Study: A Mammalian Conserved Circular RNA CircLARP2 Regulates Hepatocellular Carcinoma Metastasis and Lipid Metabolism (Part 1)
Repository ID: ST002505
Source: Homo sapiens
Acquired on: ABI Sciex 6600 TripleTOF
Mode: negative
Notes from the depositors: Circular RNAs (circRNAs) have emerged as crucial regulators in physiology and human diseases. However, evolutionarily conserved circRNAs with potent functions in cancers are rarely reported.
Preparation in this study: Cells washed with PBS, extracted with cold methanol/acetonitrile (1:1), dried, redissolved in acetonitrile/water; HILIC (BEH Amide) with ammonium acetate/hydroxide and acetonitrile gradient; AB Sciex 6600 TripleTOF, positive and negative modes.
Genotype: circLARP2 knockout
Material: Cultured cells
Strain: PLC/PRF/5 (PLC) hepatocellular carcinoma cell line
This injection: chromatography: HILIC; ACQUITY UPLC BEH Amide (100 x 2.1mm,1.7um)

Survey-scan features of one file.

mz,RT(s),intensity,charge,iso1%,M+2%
370.057,452,8.6e3,1,28,-
621.084,452,6.1e3,-,-,-
324.029,452,3.4e3,-,-,-
273.042,452,2.6e3,-,-,-
495.037,452,2.4e3,-,-,-
697.094,452,3.1e3,-,-,-
573.033,452,3.1e3,-,-,-
768.131,452,2.3e3,-,-,-
644.018,452,1.6e3,-,-,-
808.003,453,5.3e3,1,48,-
1153.092,453,4.8e3,1,46,-
569.130,453,2.0e3,-,-,-
282.021,453,4.3e3,-,-,-
1132.116,453,3.8e3,-,-,-
522.045,453,3.4e3,-,-,-
710.012,453,2.0e3,-,-,-
1153.047,453,2.0e3,-,-,-
578.990,453,1.6e3,-,-,-
591.027,453,1.6e3,-,-,-
603.004,453,1.6e3,-,-,-
645.018,454,8.0e3,1,30,-
564.270,454,5.9e3,-,-,-
562.927,454,5.9e3,-,-,-
401.732,454,5.5e3,-,-,-
452.030,454,2.7e3,-,-,-
591.042,454,2.0e3,-,-,-
168.993,454,1.6e3,-,-,-
602.994,454,1.6e3,-,-,-
622.076,455,4.6e3,-,-,-
798.065,455,4.0e3,1,30,-
632.099,455,3.3e3,-,-,-
729.111,455,2.3e3,-,-,-
557.088,455,1.6e3,-,-,-
553.057,455,1.2e3,-,-,-
467.090,455,6.9e3,-,-,-
282.029,455,2.7e3,-,-,-
232.008,455,2.4e3,-,-,-
632.074,455,2.0e3,-,-,-
569.118,455,2.0e3,-,-,-
120.979,455,1.6e3,-,-,-
534.068,455,1.6e3,-,-,-
289.994,456,3.8e3,-,-,-
484.955,456,3.5e3,-,-,-
176.935,456,2.4e3,-,-,-
211.029,456,2.0e3,-,-,-
564.019,456,1.6e3,-,-,-
285.070,457,5.3e3,-,-,-
157.123,457,3.7e3,-,-,-
669.042,457,3.3e3,-,-,-
569.061,457,3.3e3,-,-,-
238.891,457,3.2e3,-,-,-
452.037,457,2.6e3,-,-,-
1175.062,457,2.0e3,-,-,-
667.004,457,1.5e3,-,-,-
820.041,457,1.7e3,-,-,-
564.029,457,1.7e3,-,-,-
533.101,457,1.0e3,-,-,-
401.012,458,8.1e3,-,-,-
485.081,458,3.8e3,-,-,-
343.015,458,3.3e3,-,-,-
836.286,458,2.5e3,-,-,-
684.050,458,1.4e3,-,-,-
619.070,458,1.3e3,-,-,-
648.064,458,1.1e3,-,-,-
835.293,459,7.2e3,1,40,-
401.016,459,6.2e3,-,-,-
472.064,459,5.5e3,-,-,-
530.068,459,5.3e3,-,-,-
526.111,459,3.7e3,-,-,-
495.043,459,3.6e3,-,-,-
273.037,459,3.4e3,-,-,-
211.000,459,3.2e3,-,-,-
553.047,459,3.2e3,1,48,-
670.093,459,2.9e3,-,-,-
581.045,459,2.5e3,1,23,-
614.093,459,2.2e3,-,-,-
440.034,459,2.1e3,-,-,-
511.084,459,2.1e3,-,-,-
541.052,459,1.7e3,-,-,-
422.946,459,1.4e3,-,-,-
396.060,459,1.3e3,-,-,-
314.047,459,1.2e3,-,-,-
345.017,459,1.1e3,-,-,-
305.045,460,4.2e3,-,-,-
296.035,460,3.4e3,-,-,-
558.064,460,2.8e3,-,-,-
382.994,460,2.1e3,-,-,-
183.040,460,1.7e3,-,-,-
623.087,460,1.4e3,-,-,-
232.012,460,1.2e3,-,-,-
647.111,460,4.3e3,-,-,-
272.062,460,3.5e3,-,-,-
503.126,460,3.4e3,-,-,-
343.024,460,2.2e3,-,-,-
138.979,460,1.9e3,-,-,-
115.002,460,1.4e3,-,-,-
132.029,460,1.4e3,-,-,-
480.181,460,1.1e3,-,-,-
391.021,460,1.1e3,-,-,-
61.988,461,8.4e3,-,-,-
453.074,461,8.2e3,-,-,-
536.065,461,3.1e3,-,-,-
625.087,461,2.4e3,1,31,-
809.152,461,2.1e3,-,-,-
424.043,461,2.1e3,-,-,-
188.961,461,1.6e3,-,-,-
417.010,462,4.8e3,1,19,-
247.036,462,3.9e3,-,-,-
141.016,462,3.7e3,-,-,-
555.123,462,2.6e3,-,-,-
408.127,462,2.4e3,-,-,-
435.044,462,2.0e3,-,-,-
961.092,462,1.3e3,-,-,-
553.137,462,1.2e3,-,-,-
469.053,462,8.3e3,2,30,-
446.106,462,8.2e3,-,-,-
497.099,462,5.7e3,1,27,15
939.114,462,3.3e3,-,-,-
483.084,462,3.0e3,-,-,-
481.068,462,2.2e3,-,-,-
195.051,462,2.2e3,-,-,-
399.973,462,2.1e3,-,-,-
282.038,462,1.7e3,-,-,-
610.056,462,1.6e3,-,-,-
564.218,463,5.7e3,-,-,-
572.118,463,3.7e3,-,-,-
331.043,463,3.2e3,-,-,-
1199.548,463,2.3e3,-,-,-
199.000,463,2.1e3,-,-,-
146.045,463,1.7e3,-,-,-
390.119,463,1.4e3,-,-,-
344.109,463,1.3e3,-,-,-
248.022,463,1.3e3,-,-,-
368.058,464,2.5e3,1,21,-
346.120,464,2.0e3,-,-,-
341.001,464,1.5e3,-,-,-
474.182,464,1.4e3,-,-,-
236.986,464,1.3e3,-,-,-
674.063,464,1.2e3,-,-,-
112.041,464,1.1e3,-,-,-
372.106,464,1.1e3,-,-,-
629.137,465,6.7e3,-,-,-
514.074,465,4.2e3,1,29,-
659.254,465,1.9e3,-,-,-
413.026,465,1.1e3,-,-,-
476.077,465,1.0e3,-,-,-
470.044,465,8.7e3,1,14,-
562.048,465,5.1e3,-,-,-
580.059,465,3.9e3,-,-,-
228.959,465,3.0e3,-,-,-
516.054,465,2.1e3,-,-,-
358.125,465,1.6e3,-,-,-
573.060,465,1.5e3,-,-,-
544.037,465,1.2e3,-,-,-
271.999,466,7.9e3,-,-,-
489.055,466,7.4e3,2,37,-
560.075,466,5.1e3,1,23,-
246.968,466,4.3e3,-,-,-
493.026,466,3.9e3,-,-,-
718.096,466,3.0e3,1,28,-
150.980,466,2.7e3,-,-,-
228.956,466,2.7e3,-,-,-
399.009,466,2.0e3,-,-,-
442.000,466,1.6e3,-,-,-
500.053,466,1.1e3,-,-,-
429.020,467,7.4e3,-,-,-
560.084,467,6.6e3,1,18,-
338.987,467,6.0e3,1,8,-
659.111,467,4.9e3,1,26,-
608.087,467,3.1e3,-,-,-
583.059,467,2.9e3,1,25,-
469.544,467,2.6e3,-,-,-
979.116,467,2.3e3,-,-,-
940.096,467,1.4e3,-,-,-
371.031,467,1.3e3,-,-,-
358.946,467,1.1e3,-,-,-
519.051,468,4.1e3,1,20,-
510.096,468,2.7e3,1,26,-
448.004,468,1.7e3,-,-,-
254.990,468,1.2e3,-,-,-
617.134,468,1.1e3,-,-,-
425.082,468,8.6e3,-,-,-
205.036,468,1.8e3,-,-,-
541.049,468,1.3e3,1,34,-
491.010,469,4.5e3,-,-,-
156.936,469,4.3e3,-,-,-
439.983,469,3.0e3,-,-,-
457.540,469,1.5e3,2,45,-
370.056,469,1.4e3,-,-,-
411.009,469,1.0e3,-,-,-
244.951,470,5.7e3,-,-,-
376.912,470,3.5e3,-,-,-
248.957,470,2.2e3,-,-,-
468.560,470,2.2e3,-,-,-
146.046,470,1.6e3,-,-,-
938.136,470,1.1e3,1,34,-
563.034,470,9.0e3,1,22,-
629.054,470,7.5e3,1,32,-
62.964,470,7.2e3,-,-,-
338.990,470,4.1e3,-,-,-
394.925,470,3.6e3,-,-,-
376.917,470,3.5e3,-,-,-
358.901,470,1.3e3,-,-,-
761.960,470,1.1e3,-,-,-
266.901,470,1.0e3,-,-,-
246.941,471,8.6e3,-,-,-
167.977,471,5.4e3,-,-,-
567.057,471,1.9e3,-,-,-
243.063,471,1.8e3,-,-,-
589.045,471,1.2e3,-,-,-
224.980,471,1.1e3,-,-,-
572.981,471,1.1e3,-,-,-
497.005,472,5.6e3,1,20,-
626.908,472,3.5e3,-,-,-
196.975,472,3.1e3,-,-,-
396.994,472,1.8e3,-,-,-
522.043,472,1.7e3,1,28,-
717.997,472,1.4e3,-,-,-
998.224,472,1.1e3,1,37,-
918.892,472,1.1e3,-,-,-
152.985,472,1.0e3,-,-,-
550.996,473,7.9e3,1,15,-
332.109,473,7.4e3,1,13,-
774.080,473,6.2e3,1,26,-
312.950,473,5.4e3,1,9,-
592.023,473,3.5e3,-,-,-
332.921,473,3.1e3,-,-,-
338.064,473,3.0e3,-,-,-
615.005,473,3.0e3,1,18,-
428.023,473,2.6e3,-,-,-
664.117,473,2.4e3,-,-,-
272.957,473,2.2e3,-,-,-
373.048,473,2.2e3,-,-,-
504.086,473,1.8e3,-,-,-
192.989,473,1.5e3,-,-,-
322.956,473,1.3e3,-,-,-
638.040,473,1.2e3,-,-,-
132.030,473,1.0e3,-,-,-
229.046,473,8.5e3,1,11,6
352.967,473,7.3e3,-,-,-
460.963,473,5.7e3,1,11,-
247.056,473,5.6e3,-,-,-
317.024,473,2.9e3,-,-,-
518.919,473,1.9e3,-,-,-
290.059,473,1.3e3,-,-,-
642.977,473,1.2e3,-,-,-
415.004,473,1.2e3,-,-,-
476.959,474,8.5e3,1,9,6
289.032,474,5.3e3,-,-,-
154.974,474,3.3e3,-,-,-
446.949,474,2.5e3,-,-,-
457.016,474,2.0e3,-,-,-
581.007,474,1.9e3,-,-,-
563.975,474,1.4e3,-,-,-
158.925,474,1.1e3,-,-,-
500.903,474,1.1e3,-,-,-
620.053,475,7.9e3,-,-,-
499.017,475,3.3e3,-,-,-
445.020,475,3.1e3,-,-,-
515.018,475,2.6e3,1,29,-
359.031,475,2.4e3,-,-,-
716.955,475,2.1e3,-,-,-
738.934,475,1.6e3,-,-,-
318.092,475,1.6e3,-,-,-
168.042,475,1.5e3,-,-,-
482.962,475,5.5e3,-,-,-
211.001,475,5.5e3,1,14,-
645.587,475,4.1e3,-,-,-
499.010,475,2.6e3,1,31,-
462.962,475,2.4e3,-,-,-
515.010,475,1.8e3,1,41,-
646.081,475,1.7e3,-,-,-
444.947,475,1.6e3,-,-,-
562.057,475,1.3e3,-,-,-
475.020,475,1.0e3,-,-,-
424.976,476,5.3e3,-,-,-
210.998,476,5.1e3,1,15,-
401.734,476,4.0e3,-,-,-
806.997,476,3.6e3,1,37,-
389.130,476,1.2e3,-,-,-
604.068,477,7.1e3,-,-,-
141.017,477,3.3e3,-,-,-
271.997,477,2.9e3,-,-,-
264.952,477,2.3e3,-,-,-
129.017,477,1.9e3,-,-,-
661.118,477,1.5e3,-,-,-
185.987,477,1.4e3,-,-,-
311.004,477,1.4e3,-,-,-
248.977,477,1.3e3,-,-,-
535.036,477,8.0e3,1,14,-
294.993,477,2.6e3,-,-,-
354.982,477,2.4e3,-,-,-
481.986,477,2.1e3,-,-,-
370.978,477,2.0e3,-,-,-
195.048,477,1.4e3,-,-,-
385.986,477,1.3e3,-,-,-
389.040,478,9.1e3,1,27,-
141.014,478,3.5e3,-,-,-
401.728,478,3.4e3,-,-,-
136.963,478,1.9e3,-,-,-
221.060,479,3.4e3,-,-,-
640.136,479,3.2e3,-,-,-
406.004,479,3.1e3,1,22,-
424.071,479,2.3e3,-,-,-
292.971,479,2.1e3,-,-,-
171.138,479,1.9e3,-,-,-
628.078,479,1.3e3,-,-,-
205.033,479,1.1e3,-,-,-
319.047,479,4.4e3,-,-,-
192.026,479,3.9e3,-,-,-
400.979,479,3.1e3,-,-,-
522.955,479,2.9e3,-,-,-
362.048,479,2.5e3,-,-,-
247.040,479,2.2e3,-,-,-
171.143,479,1.3e3,-,-,-
226.938,479,1.3e3,-,-,-
555.995,479,1.2e3,-,-,-
61.018,480,3.9e3,-,-,-
500.968,480,1.3e3,-,-,-
275.016,480,1.2e3,-,-,-
611.145,481,8.4e3,-,-,-
612.141,481,2.8e3,-,-,-
260.026,481,2.4e3,1,26,-
620.067,482,4.2e3,-,-,-
587.009,482,3.5e3,-,-,-
254.986,482,3.3e3,-,-,-
145.096,482,2.3e3,-,-,-
184.036,482,1.6e3,-,-,-
698.997,482,1.6e3,-,-,-
175.021,482,1.2e3,-,-,-
603.012,482,1.2e3,-,-,-
601.011,482,8.8e3,-,-,-
368.064,482,2.9e3,-,-,-
621.056,482,1.6e3,-,-,-
613.143,482,1.3e3,-,-,-
602.047,482,1.2e3,-,-,-
578.206,483,3.2e3,-,-,-
583.124,483,2.0e3,-,-,-
336.889,483,1.2e3,-,-,-
1007.297,483,1.2e3,-,-,-
592.015,483,1.2e3,-,-,-
482.107,483,8.9e3,-,-,-
273.002,483,4.2e3,-,-,-
78.716,483,3.5e3,-,-,-
668.069,483,1.4e3,-,-,-
305.019,483,1.0e3,-,-,-
545.973,483,1.0e3,-,-,-
555.118,483,1.0e3,-,-,-
943.134,484,4.0e3,-,-,-
363.032,484,3.4e3,-,-,-
241.055,484,3.3e3,-,-,-
356.992,484,2.4e3,-,-,-
216.927,484,2.4e3,-,-,-
173.105,484,2.3e3,-,-,-
314.901,484,1.6e3,-,-,-
329.020,485,7.1e3,-,-,-
622.070,485,3.9e3,-,-,-
330.061,485,3.1e3,-,-,-
637.052,485,2.7e3,-,-,-
178.883,485,2.3e3,-,-,-
610.111,485,2.2e3,-,-,-
1007.312,485,1.5e3,-,-,-
523.051,485,1.2e3,-,-,-
291.970,485,1.1e3,-,-,-
644.155,485,6.3e3,1,33,-
158.925,485,6.2e3,-,-,-
349.054,485,5.3e3,-,-,-
576.030,485,4.4e3,-,-,-
506.990,485,4.3e3,-,-,-
582.113,485,3.4e3,-,-,-
216.931,485,2.5e3,-,-,-
388.944,485,2.3e3,-,-,-
664.120,485,1.7e3,-,-,-
196.896,485,1.4e3,-,-,-
594.039,485,1.2e3,-,-,-
691.006,486,6.5e3,-,-,-
238.892,486,5.9e3,-,-,-
334.879,486,5.3e3,-,-,-
198.916,486,3.0e3,-,-,-
958.106,486,2.6e3,-,-,-
136.965,486,2.3e3,-,-,-
80.963,486,2.3e3,-,-,-
171.006,486,2.0e3,-,-,-
618.038,486,1.1e3,-,-,-
421.004,486,1.1e3,-,-,-
265.145,486,1.1e3,-,-,-
640.138,486,1.0e3,-,-,-
238.896,487,4.7e3,-,-,-
384.987,487,3.9e3,-,-,-
422.083,487,3.4e3,-,-,-
642.069,487,2.8e3,2,43,-
462.102,487,1.4e3,-,-,-
79.957,487,1.0e3,-,-,-
885.116,487,4.3e3,1,32,-
424.986,487,3.0e3,-,-,-
229.009,487,2.3e3,-,-,-
567.049,487,2.1e3,-,-,-
292.923,487,1.9e3,-,-,-
535.037,487,1.7e3,-,-,-
407.095,487,1.6e3,-,-,-
